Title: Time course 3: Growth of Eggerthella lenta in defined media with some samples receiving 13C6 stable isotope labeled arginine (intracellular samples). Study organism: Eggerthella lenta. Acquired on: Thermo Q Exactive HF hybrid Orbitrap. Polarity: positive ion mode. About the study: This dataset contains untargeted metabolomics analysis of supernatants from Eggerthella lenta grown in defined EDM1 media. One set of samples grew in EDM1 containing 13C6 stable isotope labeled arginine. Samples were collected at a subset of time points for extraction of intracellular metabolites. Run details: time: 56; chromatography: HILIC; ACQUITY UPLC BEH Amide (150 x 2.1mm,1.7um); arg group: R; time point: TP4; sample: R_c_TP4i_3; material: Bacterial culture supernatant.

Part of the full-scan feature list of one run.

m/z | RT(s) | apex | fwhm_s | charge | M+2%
214.0672 | 503 | 1.8e5 | 8 | - | -
215.0772 | 503 | 3.9e4 | 5 | - | -
158.0213 | 504 | 3.7e4 | 8 | - | -
90.0551 | 505 | 4.1e5 | 15 | - | -
60.0446 | 505 | 3.4e5 | 7 | - | -
341.0960 | 505 | 1.3e5 | 3 | - | -
196.1207 | 505 | 6.9e4 | 21 | - | -
132.1045 | 505 | 5.1e4 | 26 | - | -
78.0422 | 505 | 4.7e4 | 8 | - | -
215.0339 | 505 | 3.8e4 | 5 | - | -
319.1138 | 505 | 3.0e5 | 3 | - | -
214.0551 | 505 | 8.2e4 | 12 | - | -
196.1529 | 505 | 4.8e4 | 5 | - | -
216.0734 | 505 | 4.0e4 | 3 | - | -
241.2283 | 505 | 3.9e4 | 16 | - | -
231.1108 | 506 | 1.1e5 | 8 | - | -
220.8915 | 507 | 4.1e4 | 16 | - | -
304.8944 | 507 | 5.5e4 | 14 | - | -
215.0807 | 508 | 9.1e4 | 14 | - | -
223.9881 | 508 | 8.8e4 | 54 | - | -
213.2070 | 508 | 7.4e4 | 5 | - | -
164.9301 | 508 | 5.7e4 | 14 | - | -
214.9778 | 508 | 5.4e4 | 5 | - | -
168.9198 | 509 | 3.7e4 | 13 | - | -
95.0492 | 509 | 2.5e5 | 19 | - | -
166.0534 | 509 | 1.6e5 | 4 | - | -
214.1433 | 509 | 1.5e5 | 7 | - | -
90.9767 | 509 | 9.2e4 | 14 | - | -
214.1386 | 509 | 7.2e4 | 7 | - | -
197.1679 | 509 | 7.0e4 | 10 | - | -
214.0501 | 509 | 6.0e4 | 20 | - | -
214.1258 | 509 | 5.5e4 | 5 | - | -
157.0837 | 509 | 5.1e4 | 16 | - | -
199.9754 | 509 | 4.7e4 | 18 | - | -
226.9514 | 509 | 4.7e4 | 8 | - | -
314.8502 | 509 | 4.5e4 | 11 | - | -
214.0338 | 510 | 3.1e5 | 7 | - | -
494.8128 | 510 | 4.7e4 | 33 | - | -
214.1331 | 510 | 4.6e4 | 5 | - | -
84.0444 | 511 | 2.1e5 | 2 | - | -
90.0551 | 512 | 4.3e5 | 9 | - | -
191.0406 | 512 | 3.7e5 | 4 | - | -
131.0534 | 512 | 2.5e5 | 6 | - | -
102.1278 | 512 | 1.9e5 | 61 | - | -
242.0227 | 512 | 1.7e5 | 4 | - | -
268.9833 | 512 | 1.0e5 | 3 | - | -
347.0652 | 512 | 9.9e4 | 3 | - | -
215.1050 | 512 | 9.3e4 | 7 | - | -
198.1957 | 512 | 5.7e4 | 17 | - | -
214.2120 | 512 | 4.5e4 | 14 | - | -
320.9549 | 512 | 3.9e4 | 3 | - | -
198.1768 | 513 | 2.5e5 | 4 | - | -
180.1598 | 513 | 1.0e5 | 113 | - | -
209.0922 | 513 | 4.3e4 | 3 | - | -
214.1090 | 515 | 3.3e5 | 8 | - | -
120.1035 | 515 | 2.9e5 | 30 | - | -
111.0918 | 515 | 2.5e5 | 13 | - | -
88.0758 | 515 | 2.2e5 | 29 | - | -
185.0329 | 515 | 1.4e5 | 5 | - | -
251.1753 | 515 | 1.2e5 | 4 | - | -
151.0480 | 515 | 9.8e4 | 3 | - | -
196.2205 | 515 | 6.7e4 | 30 | - | -
148.0737 | 515 | 5.9e4 | 5 | - | -
198.1237 | 515 | 5.8e4 | 12 | - | -
263.1238 | 515 | 4.9e4 | 3 | - | -
166.0977 | 515 | 3.9e4 | 33 | - | -
156.1498 | 515 | 3.7e4 | 20 | - | -
265.0122 | 515 | 4.3e5 | 5 | - | -
286.9939 | 515 | 3.1e5 | 5 | - | -
346.0096 | 515 | 2.1e5 | 5 | - | -
175.1192 | 515 | 2.1e5 | 5 | - | -
159.0766 | 515 | 1.9e5 | 4 | - | -
92.0370 | 515 | 1.9e5 | 8 | - | -
122.0813 | 515 | 1.4e5 | 7 | - | -
214.1156 | 515 | 1.4e5 | 7 | - | -
258.1103 | 515 | 1.4e5 | 3 | - | -
101.0711 | 515 | 1.2e5 | 6 | - | -
369.0468 | 515 | 1.1e5 | 5 | - | -
217.1542 | 515 | 1.1e5 | 3 | - | -
156.0769 | 515 | 9.6e4 | 3 | - | -
414.0187 | 515 | 8.9e4 | 5 | - | -
233.1066 | 515 | 8.1e4 | 5 | - | -
451.0524 | 515 | 7.7e4 | 4 | - | -
196.1836 | 515 | 7.5e4 | 23 | - | -
264.0046 | 515 | 7.1e4 | 5 | - | -
152.0319 | 515 | 7.0e4 | 3 | - | -
149.0807 | 515 | 6.8e4 | 6 | - | -
391.0290 | 515 | 6.0e4 | 4 | - | -
364.9371 | 515 | 5.6e4 | 6 | - | -
473.0343 | 515 | 5.5e4 | 4 | - | -
235.0018 | 515 | 4.9e4 | 4 | - | -
148.1122 | 515 | 4.6e4 | 6 | - | -
556.0956 | 515 | 4.5e4 | 3 | - | -
250.1777 | 515 | 4.3e4 | 14 | - | -
195.1230 | 515 | 4.2e4 | 18 | - | -
606.3702 | 515 | 3.9e4 | 17 | - | -
74.1082 | 515 | 3.9e4 | 48 | - | -
362.9894 | 515 | 3.7e4 | 4 | - | -
176.1033 | 516 | 4.0e5 | 4 | - | -
133.0973 | 516 | 2.3e5 | 4 | - | -
370.0546 | 516 | 1.1e5 | 4 | - | -
372.0552 | 516 | 7.8e4 | 4 | - | -
107.0471 | 516 | 5.1e4 | 3 | - | -
267.0123 | 516 | 4.6e4 | 4 | - | -
394.0373 | 516 | 4.5e4 | 3 | - | -
198.0848 | 517 | 1.7e5 | 5 | - | -
114.0663 | 517 | 1.5e5 | 16 | - | -
257.9469 | 517 | 7.9e4 | 7 | - | -
119.0856 | 517 | 5.7e4 | 11 | - | -
78.0422 | 517 | 5.2e4 | 15 | - | -
550.9986 | 517 | 4.7e4 | 3 | - | -
223.0544 | 517 | 4.0e4 | 10 | - | -
228.2321 | 517 | 4.0e4 | 23 | - | -
196.1615 | 517 | 2.3e5 | 8 | - | -
205.9748 | 517 | 1.8e5 | 6 | - | -
196.1802 | 517 | 1.6e5 | 13 | - | -
279.9280 | 517 | 1.0e5 | 6 | - | -
200.9965 | 517 | 8.8e4 | 6 | - | -
277.0385 | 517 | 7.2e4 | 5 | - | -
217.9283 | 517 | 4.5e4 | 6 | - | -
165.0638 | 517 | 4.5e4 | 10 | - | -
150.0140 | 518 | 3.4e5 | 7 | - | -
198.1769 | 518 | 2.3e5 | 10 | - | -
214.0293 | 518 | 2.3e5 | 5 | - | -
406.9528 | 518 | 4.2e4 | 5 | - | -
195.9463 | 518 | 3.6e4 | 6 | - | -
121.0876 | 518 | 3.6e4 | 6 | - | -
100.1122 | 519 | 1.6e5 | 27 | - | -
227.9569 | 519 | 1.4e5 | 5 | - | -
214.0555 | 519 | 8.0e4 | 11 | - | -
249.9392 | 519 | 4.2e4 | 3 | - | -
215.1028 | 519 | 9.1e4 | 6 | - | -
214.1310 | 519 | 6.9e4 | 13 | - | -
118.0691 | 519 | 4.5e4 | 5 | - | -
164.9300 | 519 | 3.6e4 | 3 | - | -
157.0838 | 520 | 4.6e4 | 7 | - | -
127.0728 | 520 | 4.3e4 | 10 | - | -
74.0848 | 520 | 3.7e4 | 26 | - | -
214.1054 | 520 | 4.0e5 | 34 | - | -
214.0705 | 520 | 3.3e5 | 11 | - | -
158.0347 | 520 | 4.5e4 | 5 | - | -
74.0984 | 521 | 1.6e5 | 8 | - | -
196.1517 | 521 | 5.2e4 | 7 | - | -
214.0410 | 522 | 6.3e4 | 7 | - | -
102.0551 | 522 | 3.5e5 | 3 | - | -
192.0244 | 522 | 3.0e5 | 3 | - | -
371.0154 | 522 | 1.7e5 | 3 | - | -
349.0334 | 522 | 1.5e5 | 3 | - | -
243.0063 | 522 | 1.2e5 | 3 | - | -
269.9678 | 522 | 6.3e4 | 3 | - | -
84.0445 | 523 | 5.8e5 | 2 | - | -
111.0918 | 523 | 2.1e5 | 61 | - | -
214.2053 | 523 | 5.1e4 | 15 | - | -
184.1812 | 523 | 4.4e4 | 4 | - | -
140.9618 | 523 | 4.1e4 | 15 | - | -
214.1089 | 524 | 3.9e5 | 4 | - | -
214.0365 | 524 | 9.3e4 | 4 | - | -
214.1234 | 524 | 8.1e4 | 4 | - | -
89.0710 | 524 | 4.9e4 | 4 | - | -
260.1512 | 524 | 4.2e4 | 3 | - | -
210.1849 | 524 | 4.0e4 | 12 | - | -
395.1631 | 524 | 1.6e5 | 2 | - | -
200.0899 | 524 | 7.4e4 | 6 | - | -
196.1871 | 524 | 6.6e4 | 17 | - | -
253.1548 | 524 | 4.1e4 | 3 | - | -
176.0869 | 525 | 1.6e5 | 5 | - | -
214.1190 | 525 | 9.6e4 | 11 | - | -
214.0505 | 525 | 7.1e4 | 15 | - | -
198.1961 | 525 | 6.0e4 | 7 | - | -
176.7613 | 526 | 8.8e4 | 6 | - | -
142.0501 | 526 | 6.5e4 | 3 | - | -
562.3438 | 526 | 5.1e4 | 9 | - | -
133.0973 | 526 | 5.9e5 | 5 | - | -
214.0311 | 526 | 3.8e5 | 8 | - | -
158.0927 | 526 | 3.7e5 | 4 | 1 | -
160.0739 | 526 | 3.6e5 | 4 | - | -
130.0977 | 526 | 3.4e5 | 4 | - | -
214.1502 | 526 | 2.4e5 | 3 | 1 | -
141.0660 | 526 | 2.0e5 | 5 | - | -
86.0601 | 526 | 2.0e5 | 10 | - | -
117.0741 | 526 | 1.3e5 | 8 | - | -
96.0445 | 526 | 1.1e5 | 4 | - | -
98.0602 | 526 | 1.0e5 | 8 | - | -
175.4486 | 526 | 9.1e4 | 5 | - | -
87.7983 | 526 | 9.0e4 | 5 | - | -
77.0374 | 526 | 8.1e4 | 10 | - | -
131.0817 | 526 | 6.3e4 | 4 | - | -
87.7999 | 526 | 6.3e4 | 5 | - | -
182.1236 | 526 | 4.6e4 | 5 | - | -
74.0240 | 526 | 4.4e4 | 5 | - | -
220.1704 | 526 | 4.3e4 | 74 | - | -
580.2143 | 527 | 1.9e5 | 5 | - | -
97.0762 | 527 | 1.1e5 | 8 | - | -
119.0856 | 527 | 6.8e4 | 6 | - | -
579.2070 | 527 | 6.3e4 | 3 | - | -
200.0744 | 527 | 5.4e4 | 13 | - | -
582.2147 | 527 | 4.8e4 | 5 | - | -
228.2320 | 527 | 4.7e4 | 39 | - | -
166.0976 | 527 | 3.8e4 | 13 | - | -
181.0588 | 527 | 3.8e4 | 6 | - | -
217.0980 | 528 | 6.6e4 | 102 | - | -
405.1183 | 528 | 2.9e5 | 8 | 1 | 20
602.1961 | 528 | 1.3e5 | 6 | 1 | -
153.0637 | 528 | 4.9e4 | 5 | - | -
196.1806 | 529 | 1.7e5 | 13 | - | -
215.1757 | 529 | 1.1e5 | 3 | - | -
404.1100 | 529 | 7.9e4 | 7 | - | -
197.1687 | 529 | 6.9e4 | 9 | - | -
112.0758 | 529 | 3.9e4 | 27 | - | -
395.1629 | 529 | 1.6e5 | 5 | - | -
199.0823 | 529 | 1.1e5 | 4 | - | -
215.1053 | 529 | 9.9e4 | 3 | - | -
90.0551 | 530 | 4.3e5 | 17 | - | -
271.0491 | 530 | 2.3e5 | 6 | - | -
214.1119 | 530 | 2.0e5 | 5 | - | -
175.1192 | 530 | 1.3e5 | 6 | - | -
427.1003 | 530 | 1.0e5 | 6 | - | -
230.0223 | 530 | 8.7e4 | 4 | - | -
131.1293 | 530 | 8.0e4 | 4 | - | -
143.9592 | 530 | 6.3e4 | 33 | - | -
372.1708 | 530 | 6.2e4 | 3 | - | -
195.1233 | 530 | 5.3e4 | 19 | - | -
192.1020 | 530 | 5.2e4 | 15 | - | -
343.2124 | 530 | 4.4e4 | 34 | - | -
227.2198 | 530 | 4.2e4 | 3 | - | -
140.1074 | 530 | 3.8e4 | 2 | - | -
158.0347 | 531 | 4.7e4 | 4 | - | -
159.0268 | 531 | 4.5e4 | 16 | - | -
190.1231 | 531 | 4.4e4 | 71 | - | -
275.0204 | 531 | 3.6e4 | 6 | - | -
220.0669 | 531 | 3.1e5 | 6 | - | -
214.9767 | 531 | 9.0e4 | 10 | - | -
197.1679 | 531 | 7.9e4 | 19 | - | -
196.1183 | 531 | 6.5e4 | 37 | - | -
239.1496 | 531 | 4.0e4 | 16 | - | -
198.1598 | 531 | 3.7e4 | 3 | - | -
147.0767 | 531 | 3.6e4 | 10 | - | -
198.1769 | 532 | 2.4e5 | 8 | - | -
298.0099 | 532 | 1.1e5 | 8 | - | -
118.0674 | 532 | 6.3e4 | 3 | - | -
349.9820 | 532 | 6.2e4 | 7 | - | -
119.0856 | 532 | 5.7e4 | 8 | - | -
208.1809 | 532 | 4.9e4 | 8 | - | -
74.0994 | 533 | 8.8e4 | 3 | - | -
214.1282 | 533 | 8.4e4 | 4 | - | -
584.3576 | 533 | 5.0e4 | 13 | - | -
260.1513 | 533 | 4.2e4 | 23 | - | -
196.1657 | 534 | 4.5e5 | 3 | 1 | -
196.1616 | 534 | 2.7e5 | 26 | - | -
327.9996 | 534 | 6.3e4 | 7 | - | -
140.9967 | 534 | 5.8e4 | 2 | - | -
60.0446 | 534 | 3.7e5 | 2 | - | -
198.1770 | 534 | 2.5e5 | 2 | - | -
203.1500 | 534 | 6.4e4 | 4 | - | -
139.9634 | 534 | 4.8e4 | 27 | - | -
540.3318 | 534 | 3.8e4 | 4 | - | -
139.9881 | 535 | 6.2e4 | 32 | - | -
158.0194 | 535 | 5.0e4 | 6 | - | -
215.0353 | 536 | 4.7e4 | 31 | - | -
215.0774 | 536 | 4.7e4 | 9 | - | -
88.0758 | 536 | 1.8e5 | 4 | - | -
197.1677 | 536 | 9.2e4 | 3 | - | -
214.1225 | 536 | 9.2e4 | 10 | - | -
106.0500 | 536 | 8.4e4 | 8 | - | -
198.1813 | 538 | 1.5e5 | 13 | - | -
196.1519 | 538 | 6.2e4 | 6 | - | -
90.0551 | 538 | 3.7e5 | 2 | 1 | -
60.0446 | 538 | 3.5e5 | 13 | - | -
95.0492 | 538 | 2.8e5 | 20 | - | -
70.0653 | 538 | 2.6e5 | 4 | - | -
214.1299 | 538 | 5.0e4 | 8 | - | -
199.9754 | 538 | 5.0e4 | 16 | - | -
180.9897 | 538 | 4.1e4 | 28 | - | -
209.9459 | 539 | 5.5e4 | 14 | - | -
214.1328 | 539 | 3.7e4 | 6 | - | -
214.2109 | 540 | 3.7e4 | 6 | - | -
142.0040 | 541 | 1.9e5 | 79 | - | -
196.1805 | 541 | 1.5e5 | 13 | - | -
214.0557 | 541 | 1.1e5 | 5 | - | -
196.1561 | 541 | 9.6e4 | 17 | - | -
157.0838 | 541 | 5.1e4 | 14 | - | -
215.0774 | 541 | 4.8e4 | 5 | - | -
223.0544 | 541 | 4.1e4 | 5 | - | -
209.0923 | 541 | 3.8e4 | 23 | - | -
168.0769 | 541 | 3.6e4 | 12 | - | -
219.0481 | 542 | 5.0e4 | 20 | - | -
95.0492 | 543 | 2.8e5 | 7 | - | -
120.1035 | 543 | 2.7e5 | 7 | - | -
158.0240 | 543 | 1.3e5 | 7 | - | -
90.9767 | 543 | 6.7e4 | 18 | - | -
159.0266 | 543 | 4.9e4 | 6 | - | -
196.1657 | 543 | 3.6e5 | 4 | 1 | -
75.1002 | 543 | 2.7e5 | 10 | - | -
216.1459 | 543 | 2.5e5 | 3 | - | -
198.1770 | 543 | 2.4e5 | 10 | - | -
88.0758 | 543 | 1.8e5 | 7 | - | -
100.1122 | 543 | 1.5e5 | 22 | - | -
231.1109 | 543 | 1.4e5 | 8 | - | -
113.9638 | 543 | 1.0e5 | 26 | - | -
325.0436 | 543 | 9.4e4 | 5 | - | -
140.9959 | 543 | 8.1e4 | 70 | - | -
106.0499 | 543 | 7.5e4 | 5 | - | -
75.0935 | 543 | 3.8e4 | 10 | - | -
287.8890 | 543 | 3.8e4 | 19 | - | -
214.0672 | 544 | 2.7e5 | 14 | - | -
494.8130 | 544 | 7.7e4 | 17 | - | -
107.9669 | 544 | 6.5e4 | 16 | - | -
232.1142 | 544 | 4.9e4 | 6 | - | -
140.9618 | 544 | 3.8e4 | 18 | - | -
90.0551 | 545 | 4.3e5 | 6 | - | -
214.1090 | 545 | 3.9e5 | 5 | - | -
214.1464 | 545 | 3.5e5 | 23 | - | -
101.1074 | 545 | 1.9e5 | 31 | - | -
215.0807 | 545 | 1.0e5 | 17 | - | -
196.1872 | 545 | 7.3e4 | 3 | - | -
119.0856 | 545 | 6.4e4 | 13 | - | -
186.9813 | 545 | 6.1e4 | 27 | - | -
304.8942 | 545 | 4.6e4 | 17 | - | -
261.9177 | 545 | 4.5e4 | 16 | - | -
127.0728 | 545 | 4.1e4 | 25 | - | -
200.1642 | 545 | 4.1e4 | 29 | - | -
213.8682 | 545 | 3.7e4 | 9 | - | -
117.1387 | 545 | 3.6e4 | 27 | - | -
70.0653 | 545 | 2.6e5 | 11 | - | -
214.9723 | 545 | 1.6e5 | 4 | - | -
86.0601 | 545 | 1.5e5 | 16 | - | -
213.2083 | 545 | 1.5e5 | 5 | - | -
164.9301 | 545 | 7.7e4 | 18 | - | -
132.1048 | 545 | 5.4e4 | 20 | - | -
159.0265 | 545 | 4.8e4 | 5 | - | -
195.1229 | 545 | 4.7e4 | 16 | - | -
242.8739 | 545 | 3.6e4 | 8 | - | -
274.2744 | 546 | 3.7e4 | 14 | - | -
90.0551 | 547 | 3.7e5 | 3 | - | -
196.1592 | 547 | 2.0e5 | 92 | - | -
197.1681 | 547 | 9.4e4 | 13 | - | -
64.0159 | 547 | 7.7e4 | 21 | - | -
214.0704 | 547 | 3.0e5 | 5 | - | -
88.0758 | 547 | 2.0e5 | 4 | - | -
196.1804 | 547 | 1.8e5 | 11 | - | -
228.1967 | 547 | 1.4e5 | 29 | - | -
196.1836 | 547 | 9.3e4 | 21 | - | -
396.0279 | 547 | 7.1e4 | 5 | - | -
106.0499 | 547 | 6.7e4 | 5 | - | -
138.9955 | 547 | 4.3e4 | 25 | - | -
114.1278 | 547 | 4.1e4 | 26 | - | -
241.2282 | 547 | 3.6e4 | 17 | - | -
374.0454 | 548 | 2.5e5 | 4 | - | -
196.2204 | 548 | 7.3e4 | 23 | - | -
118.0689 | 548 | 6.2e4 | 7 | - | -
196.1527 | 548 | 5.8e4 | 5 | - | -
141.1024 | 548 | 4.8e4 | 8 | - | -
208.1810 | 548 | 4.7e4 | 22 | - | -
405.9831 | 548 | 4.6e4 | 3 | - | -
628.3846 | 548 | 4.5e4 | 18 | - | -
189.1354 | 549 | 9.8e4 | 3 | - | -
188.1398 | 549 | 8.8e4 | 4 | - | -
90.0551 | 549 | 3.4e5 | 3 | - | -
214.2111 | 550 | 4.6e4 | 8 | - | -
88.0758 | 551 | 1.7e5 | 5 | - | -
125.9864 | 551 | 3.8e4 | 21 | - | -
60.0446 | 551 | 3.0e5 | 4 | - | -
142.9482 | 551 | 2.6e5 | 13 | - | -
193.9298 | 551 | 9.8e4 | 15 | - | -
234.9563 | 551 | 8.6e4 | 13 | - | -
220.8916 | 551 | 7.6e4 | 18 | - | -
198.1962 | 551 | 6.5e4 | 12 | - | -
219.0482 | 551 | 5.9e4 | 20 | - | -
239.1495 | 551 | 3.9e4 | 5 | - | -
90.0551 | 553 | 3.7e5 | 6 | - | -
198.1769 | 553 | 2.6e5 | 8 | - | -
291.9070 | 553 | 1.8e5 | 4 | - | -
370.8398 | 553 | 1.2e5 | 4 | - | -
240.9260 | 553 | 8.9e4 | 3 | - | -
196.1551 | 553 | 8.1e4 | 13 | - | -
313.1438 | 553 | 7.4e4 | 32 | - | -
218.1535 | 553 | 5.0e4 | 37 | - | -
196.1871 | 553 | 4.7e4 | 14 | - | -
74.0982 | 553 | 1.2e5 | 18 | - | -
154.0170 | 553 | 8.5e4 | 4 | - | -
389.8842 | 553 | 6.7e4 | 12 | - | -
338.9028 | 553 | 5.5e4 | 12 | - | -
174.1239 | 554 | 2.9e5 | 5 | - | -
231.1109 | 554 | 1.4e5 | 5 | - | -
214.0558 | 554 | 9.6e4 | 7 | - | -
119.0856 | 554 | 6.9e4 | 8 | - | -
214.1299 | 554 | 5.4e4 | 3 | - | -
214.2044 | 554 | 4.5e4 | 21 | - | -
462.1474 | 554 | 3.6e4 | 12 | - | -
88.0758 | 555 | 1.5e5 | 2 | - | -
214.1089 | 556 | 3.1e5 | 11 | - | -
446.8347 | 556 | 1.7e5 | 12 | - | -
218.9439 | 556 | 5.6e4 | 10 | - | -
146.0272 | 556 | 4.5e4 | 37 | - | -
215.0767 | 556 | 4.3e4 | 12 | - | -
196.9610 | 557 | 2.0e5 | 7 | - | -
416.8612 | 557 | 5.5e4 | 8 | - | -
278.8766 | 557 | 5.3e4 | 6 | - | -
196.1802 | 557 | 1.6e5 | 4 | - | -
438.8434 | 557 | 4.5e4 | 8 | - | -
